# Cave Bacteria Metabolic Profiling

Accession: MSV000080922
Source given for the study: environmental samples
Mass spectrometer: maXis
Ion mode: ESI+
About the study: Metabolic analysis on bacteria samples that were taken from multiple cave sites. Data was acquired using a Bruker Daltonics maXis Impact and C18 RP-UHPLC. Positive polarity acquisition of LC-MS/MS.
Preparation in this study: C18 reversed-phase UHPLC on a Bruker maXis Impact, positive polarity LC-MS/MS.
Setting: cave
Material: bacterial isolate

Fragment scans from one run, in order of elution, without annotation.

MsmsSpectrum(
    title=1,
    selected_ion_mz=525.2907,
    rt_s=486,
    mzs=[107.050,116.074,133.105,146.084,147.119,172.099,180.955,184.980,189.003,196.100,220.061,231.997,249.119,251.142,252.881,269.145,288.246,301.224,326.217,329.203,346.976,351.022,413.218,413.808,425.716,428.082,449.272,525.291],
    intensities=[6,6,8,6,6,17,6,11,6,6,6,6,7,7,11,9,7,7,7,7,7,7,6,6,7,6,6,100]
)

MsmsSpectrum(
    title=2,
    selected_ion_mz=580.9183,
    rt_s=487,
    mzs=[90.978,117.091,162.909,173.085,175.136,187.076,199.034,212.108,214.008,247.010,255.169,269.869,278.140,301.138,302.147,313.194,331.212,343.235,361.333,389.249,420.038,447.298,498.366,503.336,505.332,557.086,563.372,579.351],
    intensities=[49,60,41,44,54,42,36,47,35,41,36,36,60,65,36,35,63,37,35,39,42,100,40,40,87,42,56,82]
)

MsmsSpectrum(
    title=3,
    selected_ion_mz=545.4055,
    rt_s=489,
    mzs=[102.050,123.118,146.911,152.997,172.099,180.095,195.844,212.095,226.951,227.190,233.070,237.093,258.954,266.176,268.122,275.057,275.093,284.821,296.920,337.182,347.021,375.248,429.502,437.747,481.260,485.291,486.325,545.404],
    intensities=[9,9,9,9,14,13,10,9,10,12,10,9,13,10,12,10,10,10,11,10,9,9,11,9,10,11,12,100]
)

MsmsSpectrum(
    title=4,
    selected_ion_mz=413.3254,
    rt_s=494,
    mzs=[86.101,91.054,102.032,117.074,151.022,158.079,163.079,165.067,172.037,172.096,182.139,184.892,191.170,201.159,217.140,219.178,242.281,269.249,277.213,304.233,321.293,327.003,328.082,330.828,369.139,380.058,411.244,413.325],
    intensities=[8,6,6,7,7,6,7,6,6,12,7,8,7,6,8,6,6,6,6,6,6,8,6,7,6,7,7,100]
)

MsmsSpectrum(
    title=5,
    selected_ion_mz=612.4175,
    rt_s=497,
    mzs=[157.106,164.927,172.105,173.082,177.062,184.895,186.123,242.770,242.840,252.145,263.797,265.152,275.090,284.815,285.204,340.208,355.241,358.132,371.243,388.345,389.254,391.269,447.289,484.188,487.308,505.350,609.358,612.418],
    intensities=[5,4,4,4,4,4,4,3,3,3,3,4,4,4,4,4,3,4,4,4,6,4,7,3,4,4,4,100]
)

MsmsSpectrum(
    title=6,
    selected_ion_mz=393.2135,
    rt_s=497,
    mzs=[107.089,121.100,128.064,142.097,149.025,150.026,154.995,169.055,170.991,173.100,175.014,191.028,198.157,212.010,228.065,229.072,240.287,267.218,295.172,303.232,305.938,310.096,317.257,321.242,323.169,374.663,391.287,393.212],
    intensities=[14,12,13,10,23,11,11,11,10,10,11,10,10,11,13,12,10,12,12,10,14,13,10,11,14,13,21,100]
)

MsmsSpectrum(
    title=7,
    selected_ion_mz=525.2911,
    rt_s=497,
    mzs=[117.066,137.065,149.105,158.100,164.923,166.999,182.056,184.889,196.050,200.061,217.124,227.954,252.874,256.921,261.121,270.886,274.981,307.978,309.029,314.164,351.300,355.144,397.895,421.213,451.242,523.276,523.318,525.293],
    intensities=[8,7,7,8,6,7,7,22,9,7,7,7,10,8,8,7,7,7,7,7,7,7,6,7,6,7,21,100]
)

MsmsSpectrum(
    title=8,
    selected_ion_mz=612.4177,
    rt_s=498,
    mzs=[50.921,117.087,138.053,140.081,151.080,173.072,175.133,184.895,215.147,253.042,284.813,313.203,322.215,331.210,333.244,371.238,389.256,409.256,430.351,447.300,447.391,461.901,505.349,546.352,546.849,563.392,605.525,612.417],
    intensities=[3,3,2,2,2,2,3,2,2,2,2,3,2,2,2,3,3,2,2,3,2,2,4,2,2,3,2,100]
)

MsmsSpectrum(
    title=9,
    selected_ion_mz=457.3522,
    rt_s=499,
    mzs=[87.046,93.066,107.969,124.162,133.114,135.084,172.065,172.089,174.056,177.165,178.031,194.081,221.048,227.208,233.194,254.102,255.117,256.122,256.841,256.984,283.259,314.286,315.803,321.247,351.113,373.729,387.226,457.353],
    intensities=[8,9,8,9,7,8,8,8,7,7,8,8,8,7,7,7,7,9,8,8,8,7,7,7,9,8,7,100]
)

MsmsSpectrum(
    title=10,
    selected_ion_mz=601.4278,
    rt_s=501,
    mzs=[81.067,87.048,101.091,115.082,117.092,157.123,157.141,175.135,242.852,313.201,314.205,325.232,331.210,332.222,371.241,389.255,390.258,391.256,429.289,445.282,447.296,448.302,503.318,505.336,506.343,545.366,563.377,564.391],
    intensities=[17,14,16,14,61,16,16,27,18,47,19,19,40,14,21,91,40,19,21,15,93,37,35,100,49,18,63,30]
)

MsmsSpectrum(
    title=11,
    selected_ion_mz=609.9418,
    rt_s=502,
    mzs=[89.117,117.091,166.129,172.100,184.890,222.863,261.092,273.174,279.855,283.257,313.188,313.318,331.214,389.250,396.243,429.286,447.300,448.301,448.401,498.757,500.063,505.337,506.340,507.344,545.382,548.374,562.429,604.948],
    intensities=[33,58,30,35,57,35,37,32,33,33,30,31,81,100,30,45,75,41,31,30,35,98,45,40,35,49,39,40]
)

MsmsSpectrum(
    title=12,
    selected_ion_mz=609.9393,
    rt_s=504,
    mzs=[86.062,117.091,157.123,158.082,173.101,184.890,186.123,247.079,273.174,284.824,289.169,325.804,339.296,374.248,389.256,391.458,441.085,447.294,448.287,504.331,505.341,506.189,514.907,545.370,564.397,574.386,583.886,608.389],
    intensities=[33,100,32,29,54,66,34,26,28,39,31,33,32,31,66,26,30,46,34,33,40,31,27,30,33,31,30,28]
)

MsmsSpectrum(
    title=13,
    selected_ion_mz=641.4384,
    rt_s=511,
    mzs=[117.094,130.070,146.912,164.002,170.970,183.095,184.890,184.988,234.176,255.160,259.127,267.109,297.013,309.166,321.131,335.251,346.796,356.167,371.247,396.841,411.283,505.337,508.361,567.702,601.374,603.038,616.517,641.439],
    intensities=[4,4,3,3,3,4,10,4,3,3,4,3,4,4,3,5,4,4,7,4,3,8,4,3,3,4,3,100]
)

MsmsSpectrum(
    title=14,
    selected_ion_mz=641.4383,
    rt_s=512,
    mzs=[117.090,176.134,184.889,215.074,284.845,291.153,313.201,325.130,331.213,363.249,364.298,371.236,372.132,389.247,391.257,447.297,448.301,449.318,504.328,505.327,561.364,563.376,619.426,621.409,632.587,633.842,639.079,641.440],
    intensities=[2,2,2,2,2,2,4,3,5,2,3,2,2,3,2,5,5,3,3,4,2,5,2,3,2,3,3,100]
)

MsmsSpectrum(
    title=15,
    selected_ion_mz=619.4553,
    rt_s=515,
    mzs=[87.046,99.084,108.088,116.075,117.093,150.990,157.127,175.136,184.894,188.839,228.913,251.192,251.921,284.812,291.940,302.996,309.278,324.159,341.210,362.172,370.003,393.966,455.980,457.989,477.996,540.013,541.087,602.052],
    intensities=[57,38,88,42,100,35,76,71,55,38,36,39,40,59,69,36,37,36,36,38,35,52,46,42,85,62,38,44]
)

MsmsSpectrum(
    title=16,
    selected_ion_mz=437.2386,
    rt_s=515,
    mzs=[91.056,107.085,119.090,134.102,153.063,158.970,163.148,174.077,184.890,186.121,190.106,198.084,213.114,221.119,233.046,252.872,258.187,304.025,305.073,307.260,323.208,327.201,371.082,375.364,392.170,395.144,435.273,437.240],
    intensities=[10,7,9,9,8,7,8,9,18,7,7,11,9,8,9,8,9,8,8,7,8,7,7,7,7,8,12,100]
)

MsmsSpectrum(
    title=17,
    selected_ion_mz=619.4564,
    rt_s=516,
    mzs=[87.043,97.063,98.072,99.079,108.086,115.076,117.089,137.106,155.109,157.126,159.145,175.132,184.889,218.937,249.114,251.060,281.073,282.892,379.318,393.182,426.319,437.922,446.727,457.979,475.994,477.994,540.009,558.017],
    intensities=[40,29,31,62,36,93,55,31,36,43,35,34,36,30,31,33,37,40,34,34,47,33,32,40,44,53,100,38]
)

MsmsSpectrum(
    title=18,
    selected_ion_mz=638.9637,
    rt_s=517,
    mzs=[107.969,146.909,157.106,172.100,177.120,184.895,197.120,217.047,265.757,306.874,313.219,331.217,387.235,389.259,445.077,447.298,460.545,485.335,503.337,504.334,505.342,539.982,563.377,564.384,569.312,628.484,629.132,636.628],
    intensities=[26,28,36,31,27,46,36,25,29,24,31,29,30,100,27,40,26,26,24,31,74,25,84,30,39,26,26,25]
)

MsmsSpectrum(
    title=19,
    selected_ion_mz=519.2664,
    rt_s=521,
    mzs=[49.933,147.119,148.126,153.096,161.012,172.100,184.893,237.105,251.047,254.102,266.139,275.169,276.149,279.137,282.057,307.108,308.119,331.234,332.266,337.212,343.236,363.171,404.201,405.235,446.093,517.227,517.367,519.265],
    intensities=[5,3,4,3,3,3,4,3,4,4,4,4,3,3,3,6,4,3,4,4,5,4,5,3,3,3,8,100]
)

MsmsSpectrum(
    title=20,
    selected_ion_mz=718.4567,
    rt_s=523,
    mzs=[172.099,173.101,184.887,190.899,215.141,219.212,237.221,254.102,333.241,334.173,387.077,434.189,485.286,486.284,519.267,521.261,546.316,572.413,575.499,576.503,577.524,578.518,606.335,607.351,658.430,659.433,716.450,718.455],
    intensities=[9,7,9,7,7,7,9,10,8,10,9,11,11,17,11,8,10,7,31,17,8,9,15,8,30,22,13,100]
)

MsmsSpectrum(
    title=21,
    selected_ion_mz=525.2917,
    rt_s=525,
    mzs=[163.079,163.111,168.038,172.096,177.054,184.890,188.834,190.127,191.127,210.121,240.083,250.118,251.214,264.122,272.180,288.159,330.933,333.277,342.783,367.922,371.354,375.195,407.183,485.230,511.871,523.272,523.333,525.293],
    intensities=[5,6,5,8,5,5,5,14,5,5,5,5,7,11,6,5,7,5,5,5,5,5,5,5,5,8,9,100]
)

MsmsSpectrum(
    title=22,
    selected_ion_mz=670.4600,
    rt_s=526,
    mzs=[90.967,152.077,157.131,172.098,184.890,192.060,221.119,222.185,320.830,332.182,343.205,361.205,375.203,389.250,392.270,415.279,417.274,421.261,447.282,447.314,456.881,473.142,473.295,519.271,572.464,667.410,668.437,670.459],
    intensities=[4,3,3,4,5,3,3,3,3,9,9,5,3,5,3,3,4,8,3,7,3,3,3,7,3,4,4,100]
)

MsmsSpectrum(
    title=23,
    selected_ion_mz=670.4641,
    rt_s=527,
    mzs=[100.083,117.094,167.082,184.888,233.176,257.088,279.141,284.813,292.938,311.301,312.985,313.197,331.215,361.209,362.231,389.250,447.294,448.308,475.560,476.658,505.340,564.396,617.621,622.426,623.477,667.404,668.416,670.462],
    intensities=[2,5,2,3,2,2,3,2,2,2,2,4,3,3,2,4,2,2,2,2,2,2,2,2,2,2,2,100]
)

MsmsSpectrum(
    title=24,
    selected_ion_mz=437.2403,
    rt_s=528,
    mzs=[87.048,90.983,109.072,128.987,135.115,149.143,150.137,154.109,166.025,170.133,174.987,184.891,185.024,203.936,250.146,252.888,269.121,279.058,282.980,325.985,332.869,366.797,373.385,384.358,385.813,409.210,435.246,437.240],
    intensities=[9,9,5,6,9,6,7,9,7,6,5,9,5,5,6,7,6,8,7,6,5,8,6,6,7,6,6,100]
)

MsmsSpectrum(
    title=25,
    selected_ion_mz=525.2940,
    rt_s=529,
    mzs=[128.076,129.993,140.989,146.020,182.896,184.069,184.890,190.128,190.905,192.143,237.113,240.118,249.109,252.875,255.100,257.767,262.101,269.146,277.218,282.175,285.121,293.234,320.867,325.949,373.197,465.951,522.261,525.296],
    intensities=[10,9,9,7,8,7,26,11,7,8,8,7,7,9,11,7,7,8,7,8,8,8,11,7,8,7,8,100]
)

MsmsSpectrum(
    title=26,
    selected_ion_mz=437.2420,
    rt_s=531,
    mzs=[107.088,109.100,149.033,151.147,155.073,158.961,164.933,183.145,184.023,184.854,184.890,185.899,186.113,203.802,213.039,217.162,289.099,290.148,295.163,297.028,301.063,301.218,312.156,316.201,352.092,393.224,401.358,437.242],
    intensities=[6,6,6,5,5,6,6,5,5,6,11,7,5,6,5,5,6,6,5,6,7,5,6,8,5,6,6,100]
)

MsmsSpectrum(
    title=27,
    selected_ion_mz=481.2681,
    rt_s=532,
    mzs=[94.067,123.082,133.066,143.085,146.109,149.099,172.127,172.937,184.897,199.147,221.226,225.051,244.842,248.125,268.967,275.263,279.221,284.826,300.987,304.221,317.159,358.375,367.193,408.185,441.384,479.332,479.731,481.268],
    intensities=[6,6,7,7,6,7,5,7,5,6,7,6,6,6,6,6,5,6,8,7,6,5,6,6,6,7,6,100]
)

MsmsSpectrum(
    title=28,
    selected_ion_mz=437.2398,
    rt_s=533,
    mzs=[54.899,98.873,101.057,155.008,157.144,167.005,183.118,184.892,186.118,195.884,203.011,214.141,229.155,233.116,258.847,270.109,278.093,294.140,304.148,323.183,335.201,339.957,340.107,390.316,421.411,435.225,435.318,437.241],
    intensities=[6,8,6,6,6,6,6,9,8,6,5,5,7,6,9,5,6,5,7,10,6,6,5,7,5,7,9,100]
)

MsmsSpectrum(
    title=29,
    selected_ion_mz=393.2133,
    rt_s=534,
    mzs=[95.088,107.048,112.054,149.057,152.997,153.110,177.049,184.891,185.894,195.122,198.110,201.075,203.008,225.145,234.255,248.152,275.133,302.202,305.219,313.818,323.183,347.362,349.185,350.161,391.186,391.286,391.317,393.214],
    intensities=[19,13,14,14,11,12,11,16,12,10,11,11,13,15,13,11,14,12,11,11,11,12,12,11,22,16,17,100]
)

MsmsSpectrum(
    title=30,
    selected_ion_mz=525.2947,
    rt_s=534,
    mzs=[173.106,178.894,178.955,184.892,189.794,190.134,224.016,237.121,245.127,249.109,250.938,252.875,284.295,301.149,312.207,320.865,380.167,429.482,438.360,441.854,466.362,495.828,500.473,518.867,522.598,523.283,523.591,525.292],
    intensities=[7,9,9,9,8,9,8,9,7,11,11,7,8,7,7,8,9,8,7,7,7,7,7,8,15,9,8,100]
)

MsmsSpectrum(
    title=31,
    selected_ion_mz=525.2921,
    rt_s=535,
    mzs=[88.050,136.082,139.120,163.109,171.134,184.889,195.082,258.216,261.938,266.889,293.215,301.141,314.935,323.976,345.382,348.952,355.230,363.296,363.778,365.193,381.298,391.190,463.420,522.601,523.279,523.358,523.604,525.290],
    intensities=[7,7,7,8,6,20,8,5,5,5,6,7,6,6,7,5,5,5,6,6,6,6,5,10,10,6,5,100]
)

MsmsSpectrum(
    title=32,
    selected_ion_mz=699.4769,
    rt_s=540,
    mzs=[89.058,99.083,117.090,157.105,162.915,172.101,177.108,233.119,307.199,310.311,346.786,353.185,369.247,411.927,418.066,444.290,447.283,470.259,503.407,505.327,505.360,540.102,548.883,563.502,638.003,679.453,694.585,699.476],
    intensities=[3,4,4,5,3,5,3,3,3,3,4,3,3,3,3,3,3,3,3,4,4,4,3,4,3,4,3,100]
)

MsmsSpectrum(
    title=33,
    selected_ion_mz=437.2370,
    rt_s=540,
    mzs=[87.043,113.002,126.053,130.085,147.082,149.128,158.095,172.104,178.051,184.150,184.889,186.216,220.060,245.000,248.144,249.106,266.284,268.112,286.808,301.218,311.074,323.849,344.261,389.301,393.301,407.264,435.316,437.235],
    intensities=[6,5,5,5,6,5,6,7,5,6,14,5,6,7,5,5,6,5,6,6,5,5,5,5,5,6,7,100]
)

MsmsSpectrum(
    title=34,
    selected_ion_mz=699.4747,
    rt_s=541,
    mzs=[117.091,175.137,176.143,202.864,234.186,235.160,240.238,268.113,284.814,313.185,330.204,333.281,346.777,353.266,361.122,379.175,385.843,389.246,447.291,504.129,561.368,564.377,565.568,621.428,670.448,679.497,697.773,699.473],
    intensities=[2,2,3,2,3,2,2,2,3,2,2,2,2,2,2,2,2,5,3,2,3,4,2,3,2,3,3,100]
)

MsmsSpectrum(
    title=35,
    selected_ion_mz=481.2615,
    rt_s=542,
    mzs=[101.074,135.041,135.085,149.131,155.160,158.078,162.902,172.099,186.110,194.077,205.130,223.089,229.238,251.127,252.041,268.120,270.148,272.138,279.144,321.716,321.870,349.183,362.165,421.376,434.332,479.270,479.310,481.261],
    intensities=[6,5,5,6,6,5,5,5,5,5,5,5,5,5,6,5,5,5,6,5,5,5,5,5,6,11,6,100]
)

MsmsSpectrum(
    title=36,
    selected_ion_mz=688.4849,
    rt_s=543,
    mzs=[115.075,117.091,157.118,175.133,197.111,206.133,255.156,309.240,313.197,331.206,371.240,387.233,389.251,390.266,429.284,447.295,448.295,505.338,506.334,525.282,549.481,550.482,563.372,603.388,621.418,622.284,679.458,680.451],
    intensities=[32,92,46,26,25,22,41,35,25,58,38,22,56,19,36,65,30,100,21,19,91,35,44,20,25,19,38,22]
)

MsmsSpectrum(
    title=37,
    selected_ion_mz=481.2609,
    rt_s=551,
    mzs=[87.049,93.067,109.101,113.135,119.084,123.122,137.096,149.128,159.081,172.093,177.012,181.060,182.895,184.886,195.117,213.089,242.845,266.826,330.753,347.129,352.882,370.096,435.202,437.357,461.472,479.251,479.515,481.262],
    intensities=[6,7,5,6,7,6,6,6,6,8,6,6,5,6,6,6,9,6,6,5,7,7,6,7,5,6,6,100]
)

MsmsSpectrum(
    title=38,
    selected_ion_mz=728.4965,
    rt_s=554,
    mzs=[117.095,127.114,135.117,137.140,149.128,174.937,180.876,233.223,249.103,268.813,282.816,284.811,303.025,320.869,328.037,421.247,439.334,486.325,558.039,563.380,589.517,590.519,591.539,621.410,679.459,721.544,726.508,728.495],
    intensities=[9,5,5,5,14,5,5,5,5,5,5,7,5,5,5,5,5,5,5,6,14,10,9,7,6,5,8,100]
)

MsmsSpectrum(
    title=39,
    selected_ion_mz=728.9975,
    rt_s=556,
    mzs=[81.966,115.080,117.095,133.094,157.124,162.933,165.158,255.109,260.166,271.145,282.818,319.233,338.173,389.249,403.171,423.276,429.286,447.286,495.739,505.336,560.343,589.447,589.516,590.524,591.534,649.485,727.433,728.997],
    intensities=[3,3,8,3,3,3,3,3,4,3,3,3,3,3,3,3,4,3,3,3,3,4,17,4,3,5,4,100]
)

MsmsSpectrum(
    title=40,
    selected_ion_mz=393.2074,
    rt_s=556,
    mzs=[99.082,105.074,116.975,130.085,151.030,151.108,170.998,172.096,182.898,184.893,184.992,188.999,194.097,214.080,217.918,230.137,245.141,252.980,255.045,288.866,294.262,309.796,346.285,353.207,375.905,390.303,391.199,393.207],
    intensities=[12,11,8,10,7,12,7,17,7,17,8,7,8,8,7,9,9,8,8,7,11,8,7,7,10,8,9,100]
)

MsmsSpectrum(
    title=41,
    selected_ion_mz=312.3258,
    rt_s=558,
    mzs=[96.081,97.100,101.062,102.090,107.062,107.082,116.107,131.089,133.101,144.143,147.154,168.104,172.172,185.891,190.104,209.106,210.102,214.225,219.144,225.164,239.164,250.233,256.266,264.280,265.124,285.077,293.192,312.326],
    intensities=[10,8,12,12,9,8,7,8,7,8,9,7,8,10,7,7,8,7,7,7,7,7,10,8,8,8,7,100]
)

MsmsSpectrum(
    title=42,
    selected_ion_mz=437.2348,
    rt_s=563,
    mzs=[89.052,133.085,137.138,143.086,165.125,169.072,170.094,171.099,182.906,184.883,185.092,186.884,191.115,199.146,200.994,209.187,209.826,224.083,232.947,269.016,292.145,295.037,319.240,366.225,389.298,401.349,435.332,437.234],
    intensities=[6,4,4,4,4,4,4,4,4,5,5,4,4,5,4,4,4,5,4,4,4,4,5,4,6,5,8,100]
)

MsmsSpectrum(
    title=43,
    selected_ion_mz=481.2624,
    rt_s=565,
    mzs=[93.077,107.964,111.081,115.076,118.970,133.092,141.126,151.074,156.075,165.092,172.098,172.117,192.113,199.097,255.100,268.130,286.253,291.269,328.985,343.192,378.298,382.952,401.672,425.119,477.351,479.190,479.329,481.261],
    intensities=[5,5,5,5,5,7,6,5,6,5,16,6,5,6,5,6,5,6,5,5,5,6,5,6,6,5,7,100]
)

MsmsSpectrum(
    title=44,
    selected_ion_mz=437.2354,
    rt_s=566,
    mzs=[80.949,123.118,125.129,138.101,139.077,152.119,157.072,158.085,159.087,167.149,171.117,172.109,184.889,186.120,203.061,208.210,216.957,218.130,224.133,268.292,285.175,300.263,303.130,304.113,410.339,435.136,435.232,437.235],
    intensities=[5,5,4,4,5,5,5,5,5,4,5,4,5,5,6,5,5,4,4,6,6,6,6,5,6,4,4,100]
)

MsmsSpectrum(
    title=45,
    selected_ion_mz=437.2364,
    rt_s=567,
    mzs=[83.091,95.086,99.040,99.089,109.097,111.124,137.017,149.024,150.028,163.116,168.106,171.073,178.980,183.220,184.888,186.113,189.018,198.010,225.179,225.220,230.120,249.231,264.079,289.257,303.298,419.387,435.177,437.234],
    intensities=[8,7,5,5,5,5,5,5,4,4,4,5,5,4,8,6,5,6,6,4,5,5,4,6,5,4,5,100]
)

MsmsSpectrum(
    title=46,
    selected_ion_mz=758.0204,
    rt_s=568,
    mzs=[95.088,117.093,175.132,184.073,184.887,185.994,186.118,194.080,195.011,215.163,235.163,273.195,284.805,284.835,298.152,331.155,389.247,399.308,427.737,431.354,446.315,471.349,499.334,621.415,701.488,752.692,756.454,758.022],
    intensities=[6,6,5,5,5,7,6,6,5,5,6,6,6,6,6,6,5,5,6,6,5,5,6,5,5,5,6,100]
)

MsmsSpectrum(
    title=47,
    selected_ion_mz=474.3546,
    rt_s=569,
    mzs=[49.030,86.093,95.084,151.148,153.057,172.098,179.148,183.150,184.886,189.102,249.072,251.047,299.282,307.113,318.799,361.193,362.228,363.178,364.230,385.347,393.206,417.243,427.360,429.360,430.372,431.313,432.368,474.356],
    intensities=[9,9,12,10,9,12,9,9,16,10,16,12,11,13,9,21,18,9,13,9,11,17,9,13,8,8,11,100]
)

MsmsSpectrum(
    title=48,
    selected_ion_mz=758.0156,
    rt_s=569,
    mzs=[109.891,142.950,148.982,157.107,157.132,184.884,195.006,219.061,252.891,254.141,282.812,389.249,390.254,413.250,441.448,447.311,470.305,505.328,542.909,563.367,576.201,605.964,699.827,737.500,752.217,754.258,755.449,758.015],
    intensities=[5,5,5,4,5,4,5,4,5,5,4,7,4,4,4,7,5,7,4,7,4,4,4,4,5,5,5,100]
)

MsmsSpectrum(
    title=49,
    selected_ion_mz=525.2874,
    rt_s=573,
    mzs=[60.947,107.967,111.108,116.073,121.065,121.106,149.143,162.910,169.191,184.889,186.111,193.159,209.144,239.887,247.903,248.833,284.819,314.160,331.173,413.274,423.223,455.335,472.261,481.370,504.456,522.587,523.604,525.289],
    intensities=[6,6,5,5,5,7,6,7,6,5,5,5,7,6,6,6,8,6,5,5,5,5,8,5,5,6,6,100]
)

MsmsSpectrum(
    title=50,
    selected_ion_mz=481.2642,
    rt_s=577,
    mzs=[85.067,90.976,95.088,97.031,128.064,149.102,150.043,172.097,172.121,175.032,184.898,234.107,292.115,297.134,303.067,326.211,343.216,347.259,375.993,395.465,417.156,419.396,425.291,435.311,462.439,478.179,479.249,481.263],
    intensities=[6,7,8,5,6,6,5,10,5,5,5,6,6,5,8,5,5,5,5,5,5,5,5,5,5,5,6,100]
)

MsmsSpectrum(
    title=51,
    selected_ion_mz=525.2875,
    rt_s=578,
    mzs=[98.059,107.971,147.080,172.094,184.892,190.900,190.931,209.170,219.047,236.104,242.849,247.112,255.100,284.814,361.244,369.802,385.274,395.220,397.305,404.142,419.229,442.298,467.827,478.146,481.279,509.222,522.594,525.287],
    intensities=[6,6,5,5,17,8,6,6,6,6,6,5,6,8,5,5,5,5,6,5,7,6,6,6,8,5,6,100]
)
